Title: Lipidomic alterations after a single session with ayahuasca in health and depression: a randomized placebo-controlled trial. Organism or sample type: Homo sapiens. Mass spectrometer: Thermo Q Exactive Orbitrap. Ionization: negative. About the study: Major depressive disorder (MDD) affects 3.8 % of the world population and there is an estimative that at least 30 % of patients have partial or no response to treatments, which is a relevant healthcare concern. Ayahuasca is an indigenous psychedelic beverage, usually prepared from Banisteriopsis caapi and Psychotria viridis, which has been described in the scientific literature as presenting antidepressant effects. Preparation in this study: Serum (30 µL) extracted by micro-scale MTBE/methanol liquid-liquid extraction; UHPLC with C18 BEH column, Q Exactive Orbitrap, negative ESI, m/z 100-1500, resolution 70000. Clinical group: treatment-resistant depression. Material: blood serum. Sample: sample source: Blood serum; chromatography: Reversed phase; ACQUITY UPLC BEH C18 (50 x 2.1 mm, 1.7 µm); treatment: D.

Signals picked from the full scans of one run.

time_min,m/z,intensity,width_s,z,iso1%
11.85,319.1764,3.1e5,103,-,-
11.85,495.4420,2.6e5,22,-,-
11.85,347.2077,2.5e5,64,-,-
11.85,385.2234,2.3e5,24,-,-
11.85,501.2709,2.3e5,11,-,-
11.85,187.0612,1.9e5,17,-,-
11.85,264.1605,1.7e5,6,-,-
11.86,305.1608,4.2e5,90,-,-
11.86,447.2239,3.5e5,75,-,-
11.86,408.1899,3.0e5,53,-,-
11.86,291.1451,2.4e5,6,-,-
11.86,208.0156,2.3e5,67,-,-
11.86,257.2396,2.3e5,77,-,-
11.86,452.2137,2.1e5,9,-,-
11.86,531.3167,2.0e5,8,-,-
11.86,394.2706,1.9e5,7,-,-
11.86,443.3017,1.7e5,7,-,-
11.86,321.1919,1.6e5,4,-,-
11.87,429.2130,3.7e5,67,-,-
11.87,301.2021,3.5e5,20,-,-
11.87,383.2805,3.4e5,104,-,-
11.87,429.2495,3.2e5,95,-,-
11.87,303.1815,3.2e5,105,-,-
11.87,523.2559,2.6e5,13,-,-
11.87,401.2545,2.5e5,45,-,-
11.87,515.3225,2.1e5,12,-,-
11.87,437.1950,1.8e5,7,-,-
11.87,355.2492,1.5e5,8,-,-
11.88,186.1136,4.8e5,111,-,-
11.88,475.2550,4.7e5,59,-,-
11.88,383.1435,2.8e5,37,-,-
11.88,621.0012,2.3e5,22,-,-
11.88,243.1965,2.2e5,3,-,-
11.90,125.9948,3.3e5,85,-,-
11.90,213.1134,3.2e5,101,-,-
11.90,509.3543,3.0e5,47,-,-
11.90,391.1977,2.9e5,84,-,-
11.90,357.2285,2.6e5,33,-,-
11.90,169.0506,2.6e5,11,-,-
11.90,283.1185,2.5e5,38,-,-
11.90,135.0452,2.3e5,42,-,-
11.90,392.1564,2.3e5,13,-,-
11.90,485.3089,2.0e5,8,-,-
11.90,533.2964,1.7e5,11,-,-
11.91,333.1557,4.8e5,100,-,-
11.91,289.1294,4.4e5,88,-,-
11.91,473.2769,3.5e5,30,-,-
11.91,367.2854,3.4e5,25,-,-
11.91,684.5976,3.3e5,40,-,-
11.91,287.1503,3.2e5,107,-,-
11.91,687.5721,2.9e5,56,-,-
11.91,380.1573,2.3e5,8,-,-
11.91,478.2293,2.1e5,14,-,-
11.91,197.1183,2.0e5,19,-,-
11.91,501.3068,1.9e5,26,-,-
11.91,397.1620,1.9e5,5,-,-
11.92,257.1033,5.0e5,130,-,-
11.92,433.2083,4.3e5,78,-,-
11.92,270.2523,3.3e5,75,-,-
11.92,257.1761,3.0e5,93,-,-
11.92,377.2183,2.8e5,61,-,-
11.93,319.1399,3.2e5,68,-,-
11.93,453.3951,3.0e5,57,-,-
11.93,255.1604,2.6e5,75,-,-
11.93,313.2750,2.6e5,54,-,-
11.93,487.2910,2.5e5,35,-,-
11.93,315.2540,2.3e5,16,-,-
11.93,145.0870,2.3e5,64,-,-
11.93,423.4210,2.3e5,6,-,-
11.93,357.1560,2.2e5,7,-,-
11.93,668.6026,2.0e5,18,-,-
11.93,355.2128,1.9e5,9,-,-
11.93,477.3249,1.8e5,7,-,-
11.93,377.1820,1.8e5,9,-,-
11.95,317.1970,4.9e5,62,-,-
11.95,239.1291,4.5e5,90,-,-
11.95,375.1664,4.3e5,77,-,-
11.95,461.2759,2.9e5,43,-,-
11.95,549.5253,2.7e5,56,-,-
11.95,360.0169,1.9e5,9,-,-
11.95,199.0529,1.7e5,11,-,-
11.96,465.4311,4.3e5,56,-,-
11.96,212.1293,3.9e5,93,-,-
11.96,389.2184,3.8e5,88,-,-
11.96,373.2233,3.4e5,91,-,-
11.96,296.0656,3.2e5,94,-,-
11.96,153.0921,3.0e5,104,-,-
11.96,473.2390,3.0e5,59,-,-
11.96,355.2855,3.0e5,53,-,-
11.96,209.0672,2.5e5,24,-,-
11.96,343.1400,2.4e5,16,-,-
11.96,297.2073,1.9e5,5,-,-
11.96,247.1187,1.7e5,4,-,-
11.96,471.2229,1.7e5,6,-,-
11.97,413.2208,4.4e5,97,-,-
11.97,298.2469,4.3e5,77,-,-
11.97,371.1713,3.7e5,94,-,-
11.97,215.1290,3.6e5,119,-,-
11.97,347.1714,3.6e5,92,-,-
11.97,256.2002,3.4e5,74,-,-
11.97,419.2285,3.4e5,75,-,-
11.97,409.3323,2.7e5,44,-,-
11.97,125.0608,1.8e5,10,-,-
11.97,275.1139,1.8e5,6,-,-
11.97,215.0100,1.6e5,6,-,-
11.97,461.3123,1.6e5,5,-,-
11.98,327.1452,3.7e5,70,-,-
11.98,303.1451,3.5e5,85,-,-
11.98,399.2389,3.3e5,90,-,-
11.98,401.1816,3.2e5,96,-,-
11.98,367.1529,3.0e5,95,-,-
11.98,343.2125,2.9e5,96,-,-
11.98,309.2051,2.9e5,83,-,-
11.98,231.1239,2.5e5,64,-,-
11.98,385.2598,2.4e5,24,-,-
11.98,519.1491,2.4e5,4,-,-
11.98,341.2066,2.0e5,9,-,-
11.98,214.1895,2.0e5,20,-,-
11.98,424.3879,1.9e5,15,-,-
11.98,400.9981,1.8e5,4,-,-
11.98,353.2697,1.8e5,4,-,-
11.99,113.0609,4.9e5,85,-,-
11.99,403.2701,2.8e5,91,-,-
11.99,410.1630,2.5e5,10,-,-
11.99,427.2347,2.3e5,9,-,-
11.99,139.0765,2.2e5,22,-,-
11.99,422.2054,1.7e5,10,-,-
12.00,301.1657,4.9e5,91,-,-
12.00,127.0401,3.0e5,63,-,-
12.00,166.0873,2.5e5,86,-,-
12.00,150.0019,2.2e5,12,-,-
12.00,224.0234,2.1e5,7,-,-
12.02,211.0977,3.1e5,78,-,-
12.02,445.2081,2.7e5,45,-,-
12.02,351.2208,2.3e5,6,-,-
12.02,261.1709,1.9e5,6,-,-
12.02,457.9991,1.9e5,5,-,-
12.03,379.1978,2.9e5,82,-,-
12.04,144.1111,2.6e5,25,-,-
12.04,471.2596,2.5e5,29,-,-
12.04,291.1452,2.2e5,52,-,-
12.04,475.2909,2.2e5,7,-,-
12.05,271.1917,3.2e5,116,-,-
12.05,283.1553,3.2e5,79,-,-
12.05,311.2229,2.9e5,76,-,-
12.05,418.2156,2.4e5,7,-,-
12.05,501.3067,2.0e5,9,-,-
12.05,431.2652,1.8e5,5,-,-
12.07,329.2334,3.2e5,85,-,-
12.07,165.0669,2.7e5,21,-,-
12.07,340.2939,2.5e5,89,-,-
12.07,438.1981,2.0e5,15,-,-
12.07,509.4205,1.9e5,8,-,-
12.07,520.9702,1.6e5,6,-,-
12.07,489.2331,1.6e5,4,-,-
12.08,285.2709,4.0e5,62,-,-
12.08,172.1425,3.0e5,108,-,-
12.08,141.0225,2.5e5,3,-,-
12.08,317.1243,2.1e5,19,-,-
12.08,233.1031,1.9e5,17,-,-
12.08,281.1393,1.8e5,6,-,-
12.09,257.2124,3.7e5,75,-,-
12.09,269.1762,3.5e5,78,-,-
12.09,127.0765,3.3e5,93,-,-
12.09,387.1662,3.2e5,63,-,-
12.09,141.0533,1.8e5,9,-,-
12.10,325.2384,4.5e5,61,-,-
12.10,361.2236,4.0e5,87,-,-
12.10,173.1183,3.9e5,85,-,-
12.10,345.1919,3.5e5,69,-,-
12.10,285.1710,3.4e5,99,-,-
12.10,375.2389,3.2e5,44,-,-
12.10,214.1087,2.1e5,15,-,-
12.10,387.2751,2.1e5,6,-,-
12.10,369.2648,2.0e5,5,-,-
12.10,282.2523,2.0e5,26,-,-
12.10,359.2440,2.0e5,4,-,-
12.10,377.9670,1.9e5,14,-,-
12.10,501.2709,1.8e5,17,-,-
12.11,289.1659,3.6e5,118,-,-
12.11,325.2010,3.2e5,90,-,-
12.11,229.1809,3.1e5,51,-,-
12.11,422.3021,2.7e5,36,-,-
12.11,302.9990,2.2e5,14,-,-
12.11,387.2390,2.1e5,16,-,-
12.11,325.1422,1.8e5,14,-,-
12.11,353.3422,1.7e5,7,-,-
12.13,255.1240,5.0e5,98,-,-
12.13,201.0769,4.5e5,101,-,-
12.13,313.1296,3.6e5,61,-,-
12.13,199.1340,3.4e5,90,-,-
12.13,187.1340,3.3e5,105,-,-
12.13,311.2593,3.3e5,84,-,-
12.13,399.2028,2.5e5,35,-,-
12.13,313.2023,1.8e5,5,-,-
12.13,400.9981,1.8e5,5,-,-
12.13,245.1758,1.7e5,10,-,-
12.13,168.0302,1.7e5,12,-,-
12.13,153.0227,1.7e5,13,-,-
12.13,508.2398,1.5e5,6,-,-
